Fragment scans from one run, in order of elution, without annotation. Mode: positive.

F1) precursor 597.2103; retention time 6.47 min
# +++, 30-100%
579.1869, 561.1746, 483.1655
# ++, 10-30%
579.2222, 551.1927, 537.1741, 533.1838, 465.1549, 433.1281, 111.0436

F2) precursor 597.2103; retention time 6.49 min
# +++, 30-100%
579.1872, 561.1743, 483.1645
# ++, 10-30%
551.1936, 533.1801, 465.1550, 433.1287, 111.0435
# +, 0-10%
537.1769, 451.1396

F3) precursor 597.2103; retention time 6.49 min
# +++, 30-100%
579.1878, 561.1760, 483.1659
# ++, 10-30%
551.1910, 537.1781, 533.1793, 465.1550, 433.1278
# +, 0-10%
579.2249, 451.1374

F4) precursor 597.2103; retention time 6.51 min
# +++, 30-100%
579.1867, 561.1755, 483.1652
# ++, 10-30%
579.2237, 551.1897, 537.1742, 533.1792, 451.1408, 433.1271, 365.1007

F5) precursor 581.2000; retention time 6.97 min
# +++, 30-100%
581.1942, 563.1856
# ++, 10-30%
545.1806, 535.1882, 521.1725
# +, 0-10%
467.1341, 435.1400, 391.1171, 373.1067, 111.0442

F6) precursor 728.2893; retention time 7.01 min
# +++, 30-100%
581.2011, 563.1903, 545.1811
# ++, 10-30%
675.2392
# +, 0-10%
711.2677, 693.2536, 599.2076, 547.1960, 539.1908, 111.0449

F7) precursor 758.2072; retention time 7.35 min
# +++, 30-100%
740.2002
# ++, 10-30%
758.2087, 722.1886, 696.2129, 609.1426, 162.0218
# +, 0-10%
678.1654, 612.1444, 611.1542, 130.0495

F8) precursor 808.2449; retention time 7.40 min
# +++, 30-100%
808.2472, 212.0592
# ++, 10-30%
790.2359, 636.1763
# +, 0-10%
772.2317, 698.2076, 680.2020, 662.1939, 644.1793, 230.0676

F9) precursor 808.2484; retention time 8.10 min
# +++, 30-100%
808.2482
# ++, 10-30%
790.2396, 636.1752, 212.0591
# +, 0-10%
772.2318, 698.2101, 680.2001, 594.1622, 230.0698, 138.0220

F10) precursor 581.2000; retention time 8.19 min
# +++, 30-100%
581.1970, 563.1840
# ++, 10-30%
535.1897
# +, 0-10%
563.1507, 545.1651, 521.1742, 451.1398, 433.1293, 407.1114, 391.1100

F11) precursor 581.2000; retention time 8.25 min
# +++, 30-100%
581.1943, 563.1845
# ++, 10-30%
535.1892, 521.1753
# +, 0-10%
545.1872, 451.1401, 435.1486, 433.1260, 415.1168, 407.1163

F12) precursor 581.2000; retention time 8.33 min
# +++, 30-100%
581.1950, 563.1832
# ++, 10-30%
535.1889
# +, 0-10%
521.1721, 469.1542, 433.1306, 407.1067, 389.0995, 365.1026, 111.0444

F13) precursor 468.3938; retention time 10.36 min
# +++, 30-100%
368.3535, 283.1749
# ++, 10-30%
328.3206, 311.2958, 177.1118, 133.0856
# +, 0-10%
412.3755, 239.1496

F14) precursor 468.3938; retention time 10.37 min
# +++, 30-100%
368.3526, 283.1752, 133.0857
# ++, 10-30%
328.3206, 311.2944, 177.1118
# +, 0-10%
412.3770, 239.1490, 195.1224

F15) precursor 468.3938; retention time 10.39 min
# +++, 30-100%
368.3527, 283.1752, 133.0858
# ++, 10-30%
328.3213, 177.1119
# +, 0-10%
412.3787, 311.2947, 239.1483, 221.1371, 195.1225

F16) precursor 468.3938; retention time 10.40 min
# +++, 30-100%
368.3527, 283.1753, 177.1118, 133.0859
# ++, 10-30%
328.3219, 311.2953
# +, 0-10%
412.3772, 265.1644, 239.1494, 195.1225

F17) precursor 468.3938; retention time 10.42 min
# +++, 30-100%
283.1752, 133.0856
# ++, 10-30%
368.3529, 177.1122
# +, 0-10%
328.3205, 311.2947, 239.1488, 221.1388, 195.1224

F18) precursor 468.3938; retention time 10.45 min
# +++, 30-100%
283.1752, 133.0855
# ++, 10-30%
368.3531, 177.1119
# +, 0-10%
328.3209, 311.2958, 239.1480, 221.1384, 195.1225

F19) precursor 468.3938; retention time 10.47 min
# +++, 30-100%
283.1751, 133.0857
# ++, 10-30%
177.1119
# +, 0-10%
368.3520, 239.1488, 195.1228

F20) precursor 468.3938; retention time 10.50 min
# +++, 30-100%
283.1753, 133.0856
# ++, 10-30%
177.1124
# +, 0-10%
368.3527, 239.1493, 221.1396, 195.1223

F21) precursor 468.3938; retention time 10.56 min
# +++, 30-100%
283.1749, 133.0856
# ++, 10-30%
427.2187, 368.3526, 239.1487, 177.1124
# +, 0-10%
426.2180, 328.3235, 221.1372, 195.1222

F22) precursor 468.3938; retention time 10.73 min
# +++, 30-100%
451.3621, 368.3522, 283.1755, 177.1119, 133.0859
# ++, 10-30%
427.2182, 311.2944, 301.2742, 257.2476
# +, 0-10%
213.2217

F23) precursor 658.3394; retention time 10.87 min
# +++, 30-100%
459.2801
# ++, 10-30%
133.0847
# +, 0-10%
641.4847, 617.0959, 415.2535, 353.2142, 309.1899, 265.1645, 221.1373, 177.1117

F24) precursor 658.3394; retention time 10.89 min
# +++, 30-100%
459.2800
# ++, 10-30%
177.1121, 133.0859
# +, 0-10%
641.4836, 617.0948, 415.2542, 371.2280, 309.1936, 265.1615, 221.1390

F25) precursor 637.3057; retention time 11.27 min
# +++, 30-100%
637.3053, 581.2426
# ++, 10-30%
525.1798

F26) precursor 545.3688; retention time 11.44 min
# +++, 30-100%
399.1242, 373.1068, 355.0958, 331.0973
# ++, 10-30%
545.3650, 509.1622, 483.1417, 465.1350, 195.1036, 111.0440

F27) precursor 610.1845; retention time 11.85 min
# +++, 30-100%
610.1844, 355.0701
# ++, 10-30%
281.0513, 221.0841
# +, 0-10%
577.1235, 489.0571, 415.0376, 371.1019

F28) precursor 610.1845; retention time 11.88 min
# +++, 30-100%
610.1847, 355.0702
# ++, 10-30%
281.0512, 221.0842
# +, 0-10%
577.1271, 489.0571, 415.0376, 371.1013

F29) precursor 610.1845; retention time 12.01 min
# +++, 30-100%
610.1846, 355.0701
# ++, 10-30%
281.0510, 221.0844
# +, 0-10%
577.1256, 415.0363, 371.1014, 267.0000

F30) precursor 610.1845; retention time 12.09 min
# +++, 30-100%
610.1843, 355.0701
# ++, 10-30%
281.0509, 221.0845
# +, 0-10%
577.1287, 489.0560, 415.0364, 371.1015

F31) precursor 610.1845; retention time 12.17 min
# +++, 30-100%
610.1849, 355.0698
# ++, 10-30%
281.0513, 221.0844
# +, 0-10%
577.1262, 489.0558, 415.0368, 400.9849, 371.1012, 266.9993

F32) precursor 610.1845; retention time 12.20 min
# +++, 30-100%
610.1848, 355.0703
# ++, 10-30%
281.0511, 221.0849
# +, 0-10%
577.1285, 489.0565, 415.0374, 371.1008, 266.9999

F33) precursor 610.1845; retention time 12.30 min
# +++, 30-100%
610.1848, 355.0703
# ++, 10-30%
281.0519, 221.0843
# +, 0-10%
577.1262, 489.0581, 415.0352, 400.9871, 371.1026, 267.0001

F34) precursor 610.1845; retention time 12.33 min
# +++, 30-100%
610.1845, 355.0704
# ++, 10-30%
281.0512, 221.0845
# +, 0-10%
489.0565, 415.0369, 400.9843, 371.1021

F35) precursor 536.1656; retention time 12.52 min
# +++, 30-100%
503.1076, 281.0512
# ++, 10-30%
453.7843, 415.0373, 341.0176, 299.0631
# +, 0-10%
519.1413, 495.2659, 221.0849, 147.0658

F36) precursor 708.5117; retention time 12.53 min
# +++, 30-100%
708.5129, 663.4543
# ++, 10-30%
607.3918
# +, 0-10%
551.3286

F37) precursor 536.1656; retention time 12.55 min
# +++, 30-100%
281.0510
# ++, 10-30%
503.1085, 415.0370, 341.0188, 299.0614
# +, 0-10%
536.1660, 519.1390, 495.2662, 221.0843, 147.0655

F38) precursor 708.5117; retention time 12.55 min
# +++, 30-100%
708.5111, 663.4541
# ++, 10-30%
607.3916
# +, 0-10%
551.3289

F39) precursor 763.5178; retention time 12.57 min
# +++, 30-100%
763.5253, 101.0706
# ++, 10-30%
664.4609
# +, 0-10%
100.1109

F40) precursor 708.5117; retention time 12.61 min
# +++, 30-100%
708.5116, 663.4541
# ++, 10-30%
607.3912
# +, 0-10%
551.3293

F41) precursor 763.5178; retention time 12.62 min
# +++, 30-100%
101.0708
# ++, 10-30%
763.5180, 664.4574
# +, 0-10%
663.4542, 100.1120

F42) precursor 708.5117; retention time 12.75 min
# +++, 30-100%
708.5118, 663.4546
# ++, 10-30%
607.3914
# +, 0-10%
663.4949, 551.3290

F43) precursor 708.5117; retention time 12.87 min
# +++, 30-100%
708.5119, 663.4546
# ++, 10-30%
607.3917
# +, 0-10%
663.4957, 551.3287

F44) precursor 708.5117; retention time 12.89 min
# +++, 30-100%
708.5119, 663.4543
# ++, 10-30%
607.3914
# +, 0-10%
663.4957, 551.3290

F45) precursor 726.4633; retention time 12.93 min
# +++, 30-100%
685.4331

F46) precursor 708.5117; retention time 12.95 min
# +++, 30-100%
708.5120, 663.4541
# ++, 10-30%
607.3917
# +, 0-10%
551.3284

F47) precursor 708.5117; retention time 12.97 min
# +++, 30-100%
708.5117, 663.4540
# ++, 10-30%
607.3916
# +, 0-10%
551.3284

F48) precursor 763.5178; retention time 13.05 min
# +++, 30-100%
101.0708
# ++, 10-30%
763.5148, 664.4563, 100.1131

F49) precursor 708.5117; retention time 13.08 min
# +++, 30-100%
708.5120, 663.4543
# ++, 10-30%
607.3916
# +, 0-10%
551.3289

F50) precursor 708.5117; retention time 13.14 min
# +++, 30-100%
708.5123, 663.4539
# ++, 10-30%
607.3902
# +, 0-10%
551.3287, 495.2668

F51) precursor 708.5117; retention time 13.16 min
# +++, 30-100%
708.5111, 663.4543
# ++, 10-30%
607.3916
# +, 0-10%
551.3272

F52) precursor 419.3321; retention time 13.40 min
# +++, 30-100%
149.0232, 107.0489
# ++, 10-30%
149.0595
# +, 0-10%
167.0341, 121.0637, 121.0292

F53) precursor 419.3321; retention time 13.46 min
# +++, 30-100%
149.0230, 107.0491
# ++, 10-30%
149.0592
# +, 0-10%
167.0327, 121.0638

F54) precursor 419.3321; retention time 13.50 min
# +++, 30-100%
149.0232, 107.0489
# ++, 10-30%
149.0592
# +, 0-10%
167.0332, 121.0636

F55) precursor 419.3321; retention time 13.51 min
# +++, 30-100%
149.0230, 107.0490
# ++, 10-30%
149.0591
# +, 0-10%
121.0642

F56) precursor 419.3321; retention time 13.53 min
# +++, 30-100%
149.0230, 107.0489
# ++, 10-30%
149.0588
# +, 0-10%
121.0647

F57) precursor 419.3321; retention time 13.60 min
# +++, 30-100%
149.0230, 107.0490
# ++, 10-30%
149.0593
# +, 0-10%
121.0646

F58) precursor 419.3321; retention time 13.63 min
# +++, 30-100%
149.0230, 107.0489
# ++, 10-30%
149.0590
# +, 0-10%
419.3290, 121.0641

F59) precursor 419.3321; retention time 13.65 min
# +++, 30-100%
149.0228, 107.0492
# ++, 10-30%
149.0598
# +, 0-10%
121.0641

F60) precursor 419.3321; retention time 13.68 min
# +++, 30-100%
149.0230, 107.0491
# ++, 10-30%
149.0596
# +, 0-10%
121.0646

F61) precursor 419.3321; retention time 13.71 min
# +++, 30-100%
149.0231, 107.0490
# ++, 10-30%
149.0592
# +, 0-10%
121.0644

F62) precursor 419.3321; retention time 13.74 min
# +++, 30-100%
149.0233, 107.0491
# ++, 10-30%
149.0601
# +, 0-10%
419.3286, 121.0648

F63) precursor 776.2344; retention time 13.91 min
# +++, 30-100%
503.1091, 445.1198, 429.0900, 371.1012, 355.0705
# ++, 10-30%
519.1404, 297.0831, 281.0509, 223.0637
# +, 0-10%
776.2319

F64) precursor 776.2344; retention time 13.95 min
# +++, 30-100%
503.1087, 445.1203, 429.0892, 371.1013, 355.0704
# ++, 10-30%
297.0832, 281.0520, 223.0637
# +, 0-10%
519.1393, 341.0172

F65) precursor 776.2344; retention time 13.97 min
# +++, 30-100%
503.1077, 445.1194, 429.0894, 371.1014, 355.0698
# ++, 10-30%
297.0827, 281.0510
# +, 0-10%
519.1391, 341.0189, 223.0644

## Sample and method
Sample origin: Streptomyces sp. MBT84
Instrument: Shimadzu 9030 QTOF mass spectrometer
Study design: Streptomyces sp. MBT84 was grown on minimal medium agar with or without catechol to test whether catechol elicits expression of biosynthetic gene clusters. Extracts were profiled by LC-MS/MS and molecular networking, alongside medium blanks.
Sample: treatment: catechol; time: 5 days; medium: minimal medium agar with 1% glycerol, 0.5% mannitol, 25 mM TES; dose: 100 µM; material: agar culture extract
Title: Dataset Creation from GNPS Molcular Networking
